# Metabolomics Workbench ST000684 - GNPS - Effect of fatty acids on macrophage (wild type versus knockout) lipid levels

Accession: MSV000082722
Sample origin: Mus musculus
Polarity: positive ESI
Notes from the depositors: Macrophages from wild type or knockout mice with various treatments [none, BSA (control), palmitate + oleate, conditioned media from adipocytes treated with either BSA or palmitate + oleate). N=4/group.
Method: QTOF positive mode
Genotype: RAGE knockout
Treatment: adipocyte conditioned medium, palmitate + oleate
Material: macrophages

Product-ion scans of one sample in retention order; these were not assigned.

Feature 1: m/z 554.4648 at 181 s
73.0479 2
104.1047 2
133.0818 3
184.0726 2
207.0312 12
223.0616 22
266.9962 22
281.0532 19
311.2885 6
341.0208 5
355.0681 64
371.1006 100
372.0974 3
429.0764 3
513.2924 2
519.1458 2
519.4098 4
519.4436 2
536.4196 6
537.1496 5
537.1672 3
537.4355 26

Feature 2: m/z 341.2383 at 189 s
59.0629 3
95.0863 5
123.1163 2
131.0830 3
152.0664 6
183.0617 5
197.0891 2
228.0883 4
265.0538 4
296.2883 14
299.2541 7
301.1413 14
309.2776 6
323.2206 100
324.1325 4

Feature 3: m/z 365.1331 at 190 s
58.0742 1
59.0611 2
69.0685 1
85.0965 2
95.0885 2
97.1024 1
123.0832 1
123.1177 3
124.1180 2
138.1382 2
149.0202 8
150.0271 2
151.0905 3
194.0888 2
197.0941 2
252.1564 3
254.2606 4
255.2588 3
272.2755 2
279.1621 5
281.1639 3
282.2172 6
320.2881 6
320.3077 4
323.2083 2
323.2346 3
324.2279 46
328.2897 3
329.2909 12
330.2482 2
330.2994 36
347.3006 6
348.2176 2
348.3096 46
348.3419 2
365.1359 100

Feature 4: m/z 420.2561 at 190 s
149.0213 2
150.0258 3
171.1363 6
182.0872 2
310.2119 5
313.0089 4
325.0389 11
336.1855 9
337.1230 3
337.2198 2
338.1988 100
343.0523 2
379.2218 18
379.2363 4
379.2486 4
384.3201 2
385.3089 6
385.3460 6
403.2264 12
403.3130 3
403.3324 2
420.2551 6

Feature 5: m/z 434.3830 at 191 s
59.0627 15
83.0913 2
119.0709 4
121.0977 2
131.0787 8
135.1154 3
149.0777 5
167.0890 11
176.1532 2
181.9521 5
202.1656 2
211.1413 4
215.1839 2
273.1811 2
335.3011 3
342.2779 3
351.1988 3
353.3127 13
374.2631 2
374.2920 7
381.3104 12
393.3107 2
399.2686 3
399.3246 49
416.3191 2
417.2391 6
417.2846 3
417.3114 2
417.3556 100
434.3802 40

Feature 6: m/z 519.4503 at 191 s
59.0625 4
159.0648 9
160.0724 3
381.3022 8
382.2998 18
389.2912 2
442.3252 10
445.2885 3
475.3748 100
484.3790 12
491.3718 3
501.3722 2
502.3527 6
502.4038 10

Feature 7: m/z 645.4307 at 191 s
301.1386 100
367.2804 13
459.2802 3
610.4337 3
610.4634 2
628.4313 4

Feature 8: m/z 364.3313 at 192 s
57.0732 3
151.0949 3
253.2526 4
254.2571 5
255.2594 12
273.2752 3
281.1600 3
323.2265 100
327.2917 6
328.2899 6
329.2970 80
346.3034 5
347.3043 54
364.3273 21

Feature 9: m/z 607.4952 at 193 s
301.1425 39
323.2245 100
329.2426 27
547.2728 3
607.4958 83

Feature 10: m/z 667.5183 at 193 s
309.2094 19
323.2255 33
323.3109 1
383.2445 4
552.5051 6
607.3842 1
607.4916 43
667.5184 100

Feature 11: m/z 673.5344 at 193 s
329.2419 100
367.2812 17
389.2643 5
613.4998 9
638.4730 3
673.5330 79

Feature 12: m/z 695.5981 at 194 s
350.3029 4
351.3059 100
580.5399 22
635.3948 3
635.4839 2
677.4594 4
677.4809 3
695.5985 40

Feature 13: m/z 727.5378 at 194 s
309.2092 12
323.2248 18
383.2464 5
443.2695 15
607.4965 23
667.5193 100
727.5369 16

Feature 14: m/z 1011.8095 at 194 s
309.2133 11
383.2433 2
401.2461 4
635.4946 3
653.4992 3
667.5176 100
727.4511 4
727.4850 3
727.5321 15
891.8017 2
951.7076 6
951.7614 10
1008.5178 3
1011.8148 89

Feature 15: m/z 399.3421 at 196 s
57.0728 6
59.0629 11
69.0708 4
105.0682 4
109.0980 3
123.1156 15
131.0876 3
145.1003 5
155.0799 6
170.9943 3
175.0162 24
175.1116 4
193.1924 5
195.1127 4
199.0703 16
209.1337 3
211.1567 3
227.1418 3
255.1777 4
256.9579 4
289.2439 3
299.1613 33
313.2485 4
317.1147 12
338.9705 8
339.1996 4
341.1987 16
353.3138 13
362.7979 4
363.3031 23
364.3301 11
371.3445 6
381.3126 100
382.2858 4
382.3285 6
382.3486 5

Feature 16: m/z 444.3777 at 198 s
59.0624 35
74.0964 1
102.1283 1
185.1152 2
267.2676 1
323.2217 4
324.2274 14
335.2962 1
359.3333 1
363.3338 1
377.3365 1
377.3531 1
384.2524 4
384.2788 2
395.3228 2
395.3586 1
409.2444 1
409.3535 3
409.3797 1
426.3739 1
427.2987 1
427.3270 2
427.3539 1
427.3776 3
444.3799 100

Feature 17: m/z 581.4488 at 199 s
59.0630 12
88.1112 1
190.1562 1
191.1487 1
301.1393 17
302.1437 18
303.1462 13
385.8466 1
386.3315 2
437.2437 1
437.2629 1
459.8146 1
461.2306 2
494.2188 1
494.2596 1
519.1135 1
519.1858 1
519.2260 1
519.2495 3
521.1124 1
521.2042 2
521.2590 2
521.2969 1
521.3282 1
537.2420 1
540.3862 1
546.3867 2
563.2012 1
563.2733 1
563.3855 1
563.4458 2
564.3647 2
581.4507 100

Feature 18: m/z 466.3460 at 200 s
59.0623 15
74.0975 1
76.0760 1
89.0597 1
133.0864 1
136.0441 1
223.0632 1
225.0566 1
239.1490 1
294.3212 5
301.1460 1
302.1418 1
312.3205 1
312.3363 2
324.2287 3
348.3164 2
365.2297 1
392.3307 1
405.2279 1
406.1817 1
406.2002 1
406.2335 6
406.2751 2
408.2935 21
413.3141 1
417.3267 1
431.2319 1
431.3111 1
431.3401 1
431.3884 1
433.0800 1
448.3139 1
448.4001 2
448.4315 1
449.3861 9
466.3501 100

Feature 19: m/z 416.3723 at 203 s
55.0561 1
59.0617 6
67.0564 2
88.1133 4
101.0570 2
101.0667 2
107.0836 2
111.0415 4
125.1310 3
129.0546 9
157.0794 2
175.0139 4
181.1613 2
184.0719 2
211.2070 3
255.2324 3
265.2590 2
283.1707 2
296.1960 5
299.1536 2
339.2177 7
339.2864 3
356.2552 2
363.3253 5
367.3209 5
371.3214 4
381.3053 8
381.3392 36
398.3278 5
399.2380 2
399.2559 4
399.2851 2
399.3145 16
399.3395 36
399.3768 3
416.3676 100

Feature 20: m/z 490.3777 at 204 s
100.1125 13
111.0453 2
143.0694 2
193.1230 2
217.1089 4
313.2686 31
327.2935 3
417.3408 7
441.3171 2
455.3365 100
455.3846 4
473.2754 4
473.2977 2
473.3577 10
490.3841 51

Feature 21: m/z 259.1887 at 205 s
59.0648 12
98.9756 88
123.0442 2
157.9791 10
158.0097 100
159.0026 5
159.0293 13
180.9789 19
182.1247 25
199.0431 18
200.1308 3
217.1494 15
218.0853 3
224.1317 3
242.1335 13
242.1930 10
259.1905 7

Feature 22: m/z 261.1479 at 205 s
98.9749 100
99.9787 24
140.0011 11
141.0057 14
158.9992 44
159.0293 16
160.0110 13
160.0336 46
201.0164 4
201.0618 13
244.1474 12
244.1823 16

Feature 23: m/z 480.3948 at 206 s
59.0634 2
88.1128 44
89.0638 1
89.1153 17
90.0716 2
90.0901 1
90.1187 2
147.1144 2
149.0262 4
149.1367 2
167.9919 8
239.1505 3
258.1176 3
280.1852 3
280.1976 3
281.1992 2
303.1856 1
330.2143 4
338.2049 2
365.2906 3
391.2666 2
392.2765 2
398.2379 2
406.2245 3
414.2667 3
436.2661 2
439.3177 16
445.3649 6
450.2849 9
451.2983 13
462.2484 5
462.4122 5
462.4325 2
463.3980 32
478.8151 2
480.3917 100

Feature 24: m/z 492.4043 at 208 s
60.0851 2
101.1063 4
102.1280 100
149.0210 3
251.0492 5
306.1348 2
307.1119 10
362.1811 6
363.1748 21
391.2843 6
419.2377 14
475.1993 2
475.3013 33
492.4036 73

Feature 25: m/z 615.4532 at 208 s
87.0453 1
89.0603 3
133.0824 4
175.0941 1
177.1114 4
221.1371 2
265.1689 1
295.6801 1
297.3291 2
309.1920 1
336.1346 1
341.3432 3
385.3665 1
439.3529 1
466.3596 1
468.3660 1
472.2794 2
480.7971 2
481.3041 2
491.4247 1
555.2400 1
555.2573 1
591.3566 1
598.4041 1
606.9392 14
607.4420 5
608.4012 1
615.4554 100

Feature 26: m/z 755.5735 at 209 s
301.1409 2
365.1375 5
365.3035 20
413.2656 100
755.5764 40

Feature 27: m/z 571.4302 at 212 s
59.0617 1
85.1000 1
89.0604 3
129.1063 1
133.0846 7
155.1046 1
155.1850 1
177.1109 5
221.1385 3
243.1538 1
265.1597 1
309.1867 3
341.3440 2
385.3616 1
386.3569 1
399.2485 2
413.2699 10
428.2569 2
436.7752 1
445.2242 1
477.4321 1
498.4097 1
527.2158 1
536.3731 1
536.4091 3
547.3451 2
554.3625 1
554.3951 2
554.4423 1
562.9128 22
563.4126 7
571.4302 100

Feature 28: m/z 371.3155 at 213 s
55.0580 2
57.0721 3
59.0623 39
71.0869 4
83.0482 2
88.1146 4
101.0270 1
101.0600 15
111.0440 23
121.0994 1
123.1199 2
129.0542 53
147.0638 19
198.1338 1
236.9420 1
241.1794 15
259.1918 17
266.9991 4
268.9757 3
284.1674 1
311.2979 1
322.2893 2
326.3354 4
335.2625 1
353.2121 3
353.2288 3
353.3063 4
354.1983 2
354.2543 2
354.2914 2
354.3177 1
354.3384 6
354.3550 5
355.0675 4
371.3150 100

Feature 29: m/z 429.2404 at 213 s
59.0626 7
95.0889 1
98.9803 1
295.1986 2
314.2733 1
324.9802 1
334.3199 1
362.3051 5
362.3269 2
369.2216 1
379.3134 1
380.3163 2
380.3328 2
383.3374 2
393.3489 2
394.2422 1
394.3095 1
394.3295 1
394.3614 1
411.3335 1
411.3615 3
412.1812 1
412.3059 1
412.3468 5
412.3776 2
429.2402 100

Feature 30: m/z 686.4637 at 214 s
149.0223 26
167.0314 6
205.0846 8
261.1475 4
279.1582 31
391.2831 100
408.3116 2
686.4655 14
